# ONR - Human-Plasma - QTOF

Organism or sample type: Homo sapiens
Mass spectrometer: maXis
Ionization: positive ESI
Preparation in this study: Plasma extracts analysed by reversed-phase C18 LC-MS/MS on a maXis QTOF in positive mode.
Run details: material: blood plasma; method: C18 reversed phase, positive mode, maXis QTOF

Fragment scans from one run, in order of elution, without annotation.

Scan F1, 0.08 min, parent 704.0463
mz <- c(603.019, 644.011, 645.014)
int <- c(5.2, 100.0, 19.3)

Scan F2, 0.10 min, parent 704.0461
mz <- c(602.023, 643.936, 644.009, 645.010, 646.026)
int <- c(4.1, 3.3, 100.0, 14.1, 3.3)

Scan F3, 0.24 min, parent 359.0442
mz <- c(132.003, 146.019, 199.991, 204.025, 255.033, 257.049, 269.049, 301.039, 315.054, 359.044)
int <- c(28.0, 11.9, 35.1, 26.5, 20.0, 17.8, 100.0, 43.9, 9.5, 64.5)

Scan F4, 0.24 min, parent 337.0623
mz <- c(132.004, 138.053, 146.019, 175.046, 178.009, 203.077, 204.025, 233.051, 279.057, 337.062)
int <- c(44.6, 14.6, 35.7, 24.6, 25.0, 33.0, 64.1, 19.4, 58.3, 100.0)

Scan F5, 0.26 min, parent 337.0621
mz <- c(132.004, 146.019, 175.046, 178.010, 203.077, 204.025, 233.052, 261.047, 279.057, 337.062)
int <- c(45.0, 40.8, 22.6, 22.2, 30.7, 66.1, 18.6, 13.1, 70.7, 100.0)

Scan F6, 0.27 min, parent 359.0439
mz <- c(132.003, 146.020, 175.047, 199.991, 204.024, 255.032, 257.048, 269.049, 301.039, 359.044)
int <- c(32.5, 18.2, 8.8, 43.1, 28.1, 16.7, 15.2, 100.0, 44.4, 62.7)

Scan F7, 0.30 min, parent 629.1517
mz <- c(160.060, 315.081, 337.062, 338.064)
int <- c(3.1, 10.1, 100.0, 12.3)

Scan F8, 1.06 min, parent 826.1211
mz <- c(188.071, 189.072, 205.095, 206.101, 249.059, 622.029, 623.030, 644.013)
int <- c(27.8, 4.1, 10.0, 3.7, 4.7, 100.0, 11.7, 3.7)

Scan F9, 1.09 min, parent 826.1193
mz <- c(188.070, 189.073, 205.099, 249.059, 622.028, 623.031)
int <- c(33.8, 6.5, 14.7, 5.3, 100.0, 15.6)

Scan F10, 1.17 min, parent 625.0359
mz <- c(477.989, 540.006, 558.019, 622.029, 623.031)
int <- c(4.2, 10.6, 3.2, 100.0, 17.3)

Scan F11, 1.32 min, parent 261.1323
mz <- c(84.044, 86.098, 198.116, 261.131)
int <- c(12.7, 12.0, 5.2, 100.0)

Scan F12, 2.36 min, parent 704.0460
mz <- c(602.020, 644.012, 645.018, 685.961)
int <- c(11.3, 100.0, 23.8, 5.3)

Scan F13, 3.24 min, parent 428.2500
mz <- c(110.071, 277.192, 304.202, 322.214, 323.216, 324.225, 368.219, 369.222)
int <- c(7.7, 14.0, 4.9, 50.6, 13.2, 5.6, 100.0, 15.5)

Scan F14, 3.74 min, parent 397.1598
mz <- c(206.929, 220.956, 355.946, 361.188, 362.190, 397.160)
int <- c(0.9, 0.9, 1.0, 7.3, 0.9, 100.0)

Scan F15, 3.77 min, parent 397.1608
mz <- c(234.151, 361.187, 397.160)
int <- c(2.3, 10.8, 100.0)

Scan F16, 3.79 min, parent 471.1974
mz <- c(156.076, 183.106, 259.118, 353.092, 361.192, 435.219, 436.225, 471.196)
int <- c(0.6, 1.0, 0.9, 0.6, 0.7, 8.8, 2.3, 100.0)

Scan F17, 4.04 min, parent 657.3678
mz <- c(657.365)
int <- c(100.0)

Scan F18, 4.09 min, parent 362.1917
mz <- c(245.073, 362.190)
int <- c(30.4, 100.0)

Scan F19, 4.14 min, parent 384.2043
mz <- c(140.069, 384.203)
int <- c(9.3, 100.0)

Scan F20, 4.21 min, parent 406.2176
mz <- c(133.101, 218.193, 246.187, 403.201, 406.217)
int <- c(5.2, 6.6, 15.5, 5.4, 100.0)

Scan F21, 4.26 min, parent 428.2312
mz <- c(166.092, 425.220, 425.723, 426.243, 428.230)
int <- c(2.7, 6.7, 9.4, 3.6, 100.0)

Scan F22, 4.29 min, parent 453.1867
mz <- c(247.085, 272.203, 417.209, 436.273, 453.188)
int <- c(2.1, 2.0, 6.7, 2.5, 100.0)

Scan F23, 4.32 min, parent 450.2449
mz <- c(89.060, 133.086, 177.113, 199.093, 229.072, 341.239, 447.232, 447.734, 450.244)
int <- c(3.5, 4.0, 2.5, 2.7, 2.4, 2.7, 7.7, 6.9, 100.0)

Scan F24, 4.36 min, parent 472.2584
mz <- c(133.086, 177.111, 290.215, 469.247, 469.749, 470.257, 472.256)
int <- c(1.8, 1.9, 2.7, 5.0, 2.7, 2.3, 100.0)

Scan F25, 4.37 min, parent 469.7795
mz <- c(468.227)
int <- c(100.0)

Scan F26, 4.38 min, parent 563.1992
mz <- c(328.999, 345.190, 389.229, 527.231, 528.225, 529.222, 563.200)
int <- c(1.8, 1.8, 1.7, 12.4, 2.0, 3.9, 100.0)

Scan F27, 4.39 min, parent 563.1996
mz <- c(158.965, 351.114, 389.230, 491.248, 527.220, 529.220, 563.201)
int <- c(3.8, 3.9, 17.8, 4.1, 7.8, 6.5, 100.0)

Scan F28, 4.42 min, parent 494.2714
mz <- c(89.062, 144.074, 164.923, 320.133, 332.220, 455.193, 491.161, 492.165, 492.294, 494.270)
int <- c(5.7, 3.9, 3.7, 5.2, 7.6, 4.2, 100.0, 31.7, 4.2, 99.8)

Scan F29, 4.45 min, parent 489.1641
mz <- c(349.028, 355.048, 385.046, 453.186, 454.191, 455.189, 489.162)
int <- c(2.5, 3.1, 2.6, 10.6, 2.6, 4.1, 100.0)

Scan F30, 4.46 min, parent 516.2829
mz <- c(156.076, 513.278, 516.283)
int <- c(1.9, 3.0, 100.0)

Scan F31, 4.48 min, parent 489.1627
mz <- c(453.188, 455.185, 489.162)
int <- c(16.4, 4.7, 100.0)

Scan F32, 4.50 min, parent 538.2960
mz <- c(133.083, 135.083, 144.077, 189.164, 209.117, 535.295, 538.297)
int <- c(2.1, 4.4, 2.8, 2.3, 7.3, 2.1, 100.0)

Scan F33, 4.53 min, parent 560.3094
mz <- c(89.061, 144.078, 387.216, 557.294, 558.304, 560.310)
int <- c(1.7, 1.4, 4.7, 1.6, 1.4, 100.0)

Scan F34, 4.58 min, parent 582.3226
mz <- c(135.003, 579.321, 582.323)
int <- c(3.9, 3.5, 100.0)

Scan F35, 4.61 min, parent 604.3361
mz <- c(80.949, 89.060, 144.078, 604.335)
int <- c(4.7, 4.5, 5.3, 100.0)

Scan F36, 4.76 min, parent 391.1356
mz <- c(191.029, 245.078, 263.091, 372.231, 389.251, 391.134)
int <- c(9.1, 6.4, 12.9, 6.3, 100.0, 23.6)

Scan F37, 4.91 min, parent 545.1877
mz <- c(140.069, 509.208, 511.205, 545.189)
int <- c(3.7, 9.0, 3.3, 100.0)

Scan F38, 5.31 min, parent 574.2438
mz <- c(257.225, 363.194, 381.206, 397.199, 399.216, 400.218, 401.216, 454.294, 529.333, 572.362)
int <- c(4.1, 6.1, 37.4, 4.4, 100.0, 15.7, 4.3, 23.8, 8.0, 6.3)

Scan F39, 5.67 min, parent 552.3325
mz <- c(375.151, 386.271, 404.292, 472.267, 516.305, 517.315, 534.324, 535.326, 536.329, 552.332)
int <- c(1.9, 4.7, 2.5, 1.8, 5.7, 2.2, 37.7, 18.7, 4.2, 100.0)

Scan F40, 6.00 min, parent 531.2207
mz <- c(121.103, 199.024, 309.184, 310.187, 355.187, 356.193, 357.193, 373.195, 485.211, 531.219)
int <- c(4.5, 9.2, 38.7, 6.3, 94.4, 19.3, 4.8, 4.2, 6.8, 100.0)

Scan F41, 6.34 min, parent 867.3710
mz <- c(437.193, 438.202, 453.168, 454.171, 455.170)
int <- c(6.4, 3.1, 100.0, 25.1, 12.1)

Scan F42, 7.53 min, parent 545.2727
mz <- c(121.029, 199.022, 351.226, 352.228, 369.239, 370.243, 545.272)
int <- c(5.9, 36.8, 5.5, 5.3, 100.0, 20.1, 49.6)

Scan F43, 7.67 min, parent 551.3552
mz <- c(81.070, 140.068, 199.096, 549.366, 551.355)
int <- c(4.4, 5.1, 5.0, 6.9, 100.0)

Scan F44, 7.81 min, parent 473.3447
mz <- c(95.088, 140.039, 163.148, 321.243, 337.202, 343.217, 402.265, 473.343)
int <- c(6.2, 19.7, 4.8, 8.2, 6.7, 6.2, 4.9, 100.0)

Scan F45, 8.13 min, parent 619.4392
mz <- c(331.953, 393.972, 413.975, 415.975, 455.987, 475.995, 477.990, 540.007, 558.018, 619.441)
int <- c(9.6, 15.3, 9.3, 11.9, 14.7, 18.5, 31.5, 100.0, 26.8, 37.4)

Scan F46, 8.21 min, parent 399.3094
mz <- c(283.263, 311.297, 399.309)
int <- c(4.9, 22.6, 100.0)

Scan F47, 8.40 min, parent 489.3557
mz <- c(145.100, 263.047, 319.110, 320.117, 375.174, 376.178, 377.179, 431.236, 487.341, 489.355)
int <- c(5.0, 31.5, 51.8, 7.2, 54.8, 9.5, 3.8, 10.4, 16.9, 100.0)

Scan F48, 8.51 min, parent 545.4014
mz <- c(543.396, 545.403)
int <- c(3.7, 100.0)

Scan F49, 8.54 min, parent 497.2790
mz <- c(80.948, 123.043, 189.168, 441.218, 494.567, 497.277)
int <- c(9.0, 7.9, 8.6, 29.1, 11.2, 100.0)

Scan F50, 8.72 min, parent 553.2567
mz <- c(298.349, 419.186, 420.194, 550.629, 551.632, 553.257)
int <- c(6.1, 4.8, 4.4, 96.9, 46.4, 100.0)

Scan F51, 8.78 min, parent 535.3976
mz <- c(95.085, 123.115, 125.097, 131.087, 159.114, 219.137, 339.251, 340.255, 533.380, 535.395)
int <- c(4.8, 4.7, 4.9, 4.6, 5.8, 7.1, 100.0, 18.9, 10.8, 21.9)

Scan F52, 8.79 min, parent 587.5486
mz <- c(229.143, 312.296, 519.267, 585.409, 587.549)
int <- c(7.0, 6.9, 5.3, 9.8, 100.0)

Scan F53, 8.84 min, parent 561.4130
mz <- c(197.083, 282.281, 299.304, 310.312, 311.313, 327.337, 337.235, 339.252, 559.403, 561.411)
int <- c(4.3, 19.1, 6.9, 24.2, 5.5, 8.3, 12.4, 6.0, 24.6, 100.0)

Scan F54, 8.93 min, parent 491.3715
mz <- c(123.042, 197.079, 211.074, 211.134, 237.145, 268.142, 321.243, 489.298, 489.354, 491.371)
int <- c(1.6, 2.3, 2.5, 2.1, 2.6, 2.8, 2.6, 1.9, 11.5, 100.0)

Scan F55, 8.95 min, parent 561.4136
mz <- c(281.176, 282.280, 301.211, 302.215, 310.312, 337.234, 339.250, 543.404, 559.416, 561.413)
int <- c(2.3, 3.3, 4.9, 2.9, 3.6, 5.1, 2.4, 3.7, 14.7, 100.0)

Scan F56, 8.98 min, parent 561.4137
mz <- c(281.175, 282.280, 283.186, 310.312, 327.338, 337.240, 339.250, 559.132, 559.412, 561.413)
int <- c(3.1, 12.9, 6.1, 7.4, 8.0, 3.1, 9.1, 28.9, 22.3, 100.0)

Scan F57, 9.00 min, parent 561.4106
mz <- c(281.174, 282.281, 283.190, 310.316, 327.338, 339.250, 559.079, 559.131, 559.413, 561.416)
int <- c(11.0, 14.2, 6.2, 12.5, 4.2, 9.8, 6.6, 100.0, 23.5, 58.3)

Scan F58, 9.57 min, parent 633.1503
mz <- c(226.044, 287.011, 355.068, 356.074, 357.067, 358.070, 373.098, 630.454, 631.491, 633.150)
int <- c(1.5, 2.1, 2.5, 1.8, 4.3, 2.3, 1.8, 1.5, 1.9, 100.0)

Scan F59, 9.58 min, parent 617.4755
mz <- c(331.954, 337.234, 339.250, 393.971, 455.988, 475.993, 477.987, 540.006, 558.016, 617.474)
int <- c(16.9, 11.8, 21.1, 22.2, 12.9, 23.8, 33.0, 94.7, 30.8, 100.0)

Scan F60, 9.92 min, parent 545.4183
mz <- c(80.949, 184.890, 263.163, 265.178, 284.808, 298.349, 528.475, 545.414)
int <- c(10.8, 15.5, 15.1, 54.0, 9.5, 38.3, 14.8, 100.0)

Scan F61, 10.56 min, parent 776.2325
mz <- c(223.064, 285.011, 299.063, 341.020, 355.072, 356.068, 357.063, 359.027, 371.103, 429.089)
int <- c(34.7, 26.5, 36.6, 21.5, 100.0, 24.9, 17.5, 28.8, 41.2, 22.8)

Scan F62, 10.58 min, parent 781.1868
mz <- c(223.062, 225.059, 281.050, 284.816, 301.065, 355.079, 356.071, 357.070, 373.105, 781.188)
int <- c(4.3, 2.8, 3.4, 5.0, 4.3, 4.3, 5.7, 10.2, 2.8, 100.0)

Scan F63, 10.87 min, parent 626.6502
mz <- c(190.901, 393.980, 394.978, 477.985, 478.989, 541.010, 542.012, 623.032, 624.037, 625.038)
int <- c(11.2, 6.7, 8.0, 11.0, 8.7, 15.6, 7.3, 100.0, 51.5, 10.9)

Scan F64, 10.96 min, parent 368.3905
mz <- c(88.080, 109.104, 123.041, 181.080, 237.108, 285.010, 368.388)
int <- c(5.5, 4.8, 5.5, 5.1, 5.1, 5.6, 100.0)

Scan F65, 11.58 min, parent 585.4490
mz <- c(80.949, 123.042, 181.086, 209.081, 329.162, 359.138, 529.393, 582.370, 583.333, 585.448)
int <- c(4.0, 6.6, 4.5, 9.6, 3.8, 3.8, 6.8, 4.7, 3.6, 100.0)

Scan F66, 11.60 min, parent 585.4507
mz <- c(80.948, 179.104, 209.078, 211.093, 253.106, 529.385, 582.330, 582.372, 582.406, 585.449)
int <- c(6.5, 7.1, 10.0, 7.7, 6.7, 9.5, 7.3, 6.5, 8.4, 100.0)

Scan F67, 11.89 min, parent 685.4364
mz <- c(685.326, 685.436)
int <- c(0.6, 100.0)

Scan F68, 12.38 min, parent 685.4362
mz <- c(90.977, 123.042, 158.966, 195.100, 216.921, 226.953, 237.112, 683.436, 683.619, 685.436)
int <- c(7.6, 6.7, 4.5, 4.5, 5.3, 11.8, 6.2, 9.9, 5.4, 100.0)

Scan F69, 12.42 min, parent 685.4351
mz <- c(123.041, 137.058, 158.965, 209.079, 216.926, 223.094, 226.952, 237.107, 683.431, 685.436)
int <- c(5.7, 5.9, 8.1, 7.4, 6.5, 4.4, 9.9, 4.3, 12.5, 100.0)

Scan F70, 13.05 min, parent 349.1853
mz <- c(80.947, 123.041, 347.167, 347.261, 349.184)
int <- c(4.6, 3.9, 15.3, 4.0, 100.0)
